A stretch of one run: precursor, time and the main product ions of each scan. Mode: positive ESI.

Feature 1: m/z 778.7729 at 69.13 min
184.0594 3, 390.3405 4, 392.3841 4, 479.5543 5, 507.5203 6,
521.5668 3, 625.6316 3, 637.6437 4, 706.8065 4, 722.4987 5,
743.5543 100, 744.5913 4, 760.8025 33, 761.7628 60

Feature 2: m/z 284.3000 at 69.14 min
102.1392 4, 135.0663 2, 138.1457 3, 158.0317 4, 165.1642 3,
178.1712 3, 185.2330 3, 199.0038 4, 214.2717 3, 247.2657 6,
248.2312 21, 249.2448 43, 266.2401 41, 267.2229 100

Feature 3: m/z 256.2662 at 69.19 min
102.0994 28, 116.1403 20, 130.0678 21, 172.1782 16, 180.1298 28,
185.1300 18, 196.0191 36, 202.1546 31, 210.1283 61, 212.1041 14,
214.1119 16, 220.0490 15, 224.2805 18, 238.1969 100

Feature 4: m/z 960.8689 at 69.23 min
309.3320 12, 314.3693 8, 326.2224 6, 480.5854 6, 549.7300 6,
664.1394 6, 665.4652 19, 666.4662 10, 753.6470 22, 754.6323 40,
889.0168 8, 925.8826 40, 943.0118 27, 943.9645 100

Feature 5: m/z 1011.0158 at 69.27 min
521.5394 13, 555.5212 10, 597.5806 12, 635.6053 33, 777.3644 18,
804.6367 11, 847.6461 12, 933.7189 15, 955.6503 100, 965.4288 36,
976.2312 30, 992.8715 69, 993.8794 23, 994.7286 12

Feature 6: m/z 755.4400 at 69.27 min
195.2079 4, 311.3717 4, 340.1002 15, 342.0660 17, 361.4420 29,
363.4312 27, 379.4506 100, 380.4698 34, 381.4248 65, 482.5283 4,
580.7136 4, 699.6555 6, 737.0840 22, 738.2697 86

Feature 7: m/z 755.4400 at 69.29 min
340.0259 18, 341.1016 15, 342.0590 13, 361.4115 34, 379.3950 80,
380.4609 48, 381.4598 52, 453.3995 6, 580.8118 4, 684.0251 4,
695.7874 4, 699.7428 4, 736.7905 17, 738.2787 100

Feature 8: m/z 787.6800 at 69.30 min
184.0425 100, 184.9337 5, 195.0011 13, 593.6473 9, 731.3390 4,
768.9996 3, 769.7677 23

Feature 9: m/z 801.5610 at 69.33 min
184.0445 15, 203.1142 8, 219.1411 100, 560.3464 3, 672.3568 3,
728.3528 9, 745.3999 3, 782.6913 8, 783.9640 26, 784.6753 18

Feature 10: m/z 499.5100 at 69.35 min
95.0864 8, 112.0630 5, 121.1057 4, 192.1838 5, 239.1288 6,
261.1853 6, 274.8592 5, 285.3554 5, 367.1514 8, 380.7548 5,
387.1190 21, 443.1813 100, 444.1852 31

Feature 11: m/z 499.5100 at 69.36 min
373.4506 3, 391.4807 5, 415.3878 3, 426.7366 4, 427.5152 12,
439.3926 3, 443.3412 25, 444.2325 5, 479.5724 3, 481.4987 100,
482.5009 9

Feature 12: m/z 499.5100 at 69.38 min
217.2144 2, 391.4782 3, 409.4874 2, 426.4710 6, 427.4728 14,
429.1880 3, 440.0406 3, 443.2850 44, 444.2758 10, 481.4743 100,
482.4632 20

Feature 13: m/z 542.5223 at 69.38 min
109.1025 89, 135.1185 61, 166.8559 53, 179.1246 54, 200.0687 47,
347.7491 50, 374.8594 100, 381.7648 56, 415.7880 45, 513.4323 51

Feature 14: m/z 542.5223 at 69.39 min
143.0474 3, 157.0346 27, 171.1895 5, 395.4452 7, 409.4091 15,
416.4477 3, 423.4642 100, 437.4947 8, 451.4825 6, 465.5317 13,
506.5228 8, 507.4239 6, 524.4685 21, 525.4718 38

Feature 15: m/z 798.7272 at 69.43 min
184.0080 75, 399.2385 16, 413.3870 50, 423.4046 52, 451.4711 24,
487.2879 23, 679.6447 29, 693.6604 30, 707.7332 15, 721.7563 29,
763.6559 25, 765.5997 24, 780.8608 62, 781.7063 100

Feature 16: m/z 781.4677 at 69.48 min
339.8745 21, 389.4247 42, 407.4416 100, 479.5157 11, 507.4569 10,
508.5088 11, 521.5663 13, 640.6206 14, 725.5881 16, 746.8419 13,
749.5654 11, 763.0227 20, 763.8003 34, 764.6057 48

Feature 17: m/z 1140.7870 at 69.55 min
507.7087 19, 544.5688 30, 575.7009 20, 707.6604 21, 852.6167 16,
934.7614 25, 987.8944 25, 1105.3901 59, 1106.2372 37, 1108.8732 16,
1122.4884 100, 1123.2661 42, 1124.0695 20, 1124.7460 28

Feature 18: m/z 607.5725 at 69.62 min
267.2597 39, 295.1895 13, 309.3207 55, 310.3089 11, 323.3521 100,
327.3331 15, 337.2880 17, 341.3273 23, 389.4559 20, 407.4159 36,
479.5558 11, 535.4333 21, 551.3044 61, 589.6462 64

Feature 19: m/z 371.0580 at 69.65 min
195.0492 20, 203.1243 2, 259.2793 5, 268.9515 4, 295.0176 12,
299.2589 10, 311.0708 8, 329.0555 100, 353.1220 21, 355.1203 12

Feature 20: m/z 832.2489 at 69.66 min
149.0464 34, 167.0572 16, 221.0866 35, 225.0452 22, 239.0974 31,
281.0541 22, 285.0127 27, 299.0649 58, 341.0216 11, 344.9799 12,
355.0735 100, 359.0319 34, 415.0412 24, 418.9991 8

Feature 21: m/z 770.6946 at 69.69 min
184.0642 38, 469.4542 20, 479.4335 13, 489.4234 10, 497.4462 11,
506.5183 11, 629.6742 76, 711.6052 20, 712.7531 11, 714.4844 12,
735.8430 10, 752.8060 90, 753.7528 100, 754.8175 10

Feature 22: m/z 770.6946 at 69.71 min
184.0812 40, 329.2976 15, 451.5205 11, 489.4913 11, 506.5864 12,
552.3734 11, 629.5634 100, 707.7513 11, 710.7083 10, 711.5509 23,
735.1440 14, 735.7476 17, 752.7446 77, 753.7646 99

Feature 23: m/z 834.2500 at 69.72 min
149.0464 58, 167.0572 30, 184.0753 27, 221.0866 49, 225.0451 35,
239.0974 43, 281.0539 30, 285.0127 32, 299.0648 71, 301.0621 28,
355.0735 100, 356.0741 50, 357.0715 63, 359.0318 32

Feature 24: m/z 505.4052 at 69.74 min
93.1258 26, 95.0868 79, 97.1021 65, 108.0452 51, 109.1026 100,
111.1176 40, 123.1183 62, 273.7641 26, 278.0051 26, 353.7429 27,
445.4628 32

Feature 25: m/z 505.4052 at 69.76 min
249.3129 4, 295.2791 5, 407.8339 4, 431.6547 5, 433.4745 13,
445.4442 5, 451.4679 6, 455.5585 5, 459.7282 7, 469.5433 9,
474.4037 6, 476.6945 5, 487.5258 100, 488.3632 67

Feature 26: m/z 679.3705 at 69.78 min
184.0266 8, 213.1803 4, 423.4042 5, 465.5392 4, 481.6967 6,
507.6127 100, 606.5851 5, 607.5612 14, 621.4817 5, 623.5568 5,
643.5516 7, 660.8116 23, 661.6017 48, 662.5120 12

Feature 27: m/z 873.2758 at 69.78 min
99.0172 10, 125.0097 10, 174.0102 11, 184.0754 100, 296.2921 12,
309.2812 28, 489.1419 12, 492.4887 11, 564.7384 11, 586.5620 10,
702.9084 10, 776.0535 10, 782.9251 11, 873.2743 27

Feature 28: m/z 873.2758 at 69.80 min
309.2871 24, 448.4548 15, 588.5790 31, 590.6582 23, 594.3333 16,
602.8226 15, 603.6736 12, 813.4531 20, 814.6371 12, 827.4783 12,
843.5571 12, 854.8551 92, 855.8361 100, 856.8320 39

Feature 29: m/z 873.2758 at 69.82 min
575.5706 16, 588.6108 19, 590.8385 17, 594.4530 18, 606.6792 11,
801.7784 12, 812.8483 15, 813.7350 17, 836.9526 14, 837.8063 12,
843.3627 13, 854.9679 100, 855.8103 84, 856.8663 30

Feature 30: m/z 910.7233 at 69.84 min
423.3960 19, 437.6665 25, 451.5238 23, 497.2405 44, 525.5049 20,
707.7756 19, 721.9224 28, 749.8312 24, 833.9139 37, 850.9058 23,
875.9807 26, 883.1998 24, 892.8680 100, 893.8945 50

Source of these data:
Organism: Mus musculus
Mass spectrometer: LTQ Orbitrap Velos
Study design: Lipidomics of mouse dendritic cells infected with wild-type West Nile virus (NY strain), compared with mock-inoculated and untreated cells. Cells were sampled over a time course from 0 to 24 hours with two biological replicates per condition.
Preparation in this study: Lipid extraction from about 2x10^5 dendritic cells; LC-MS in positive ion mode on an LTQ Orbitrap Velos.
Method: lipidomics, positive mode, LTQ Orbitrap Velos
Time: 4 h
Treatment: mock inoculum
Material: dendritic cells
Project: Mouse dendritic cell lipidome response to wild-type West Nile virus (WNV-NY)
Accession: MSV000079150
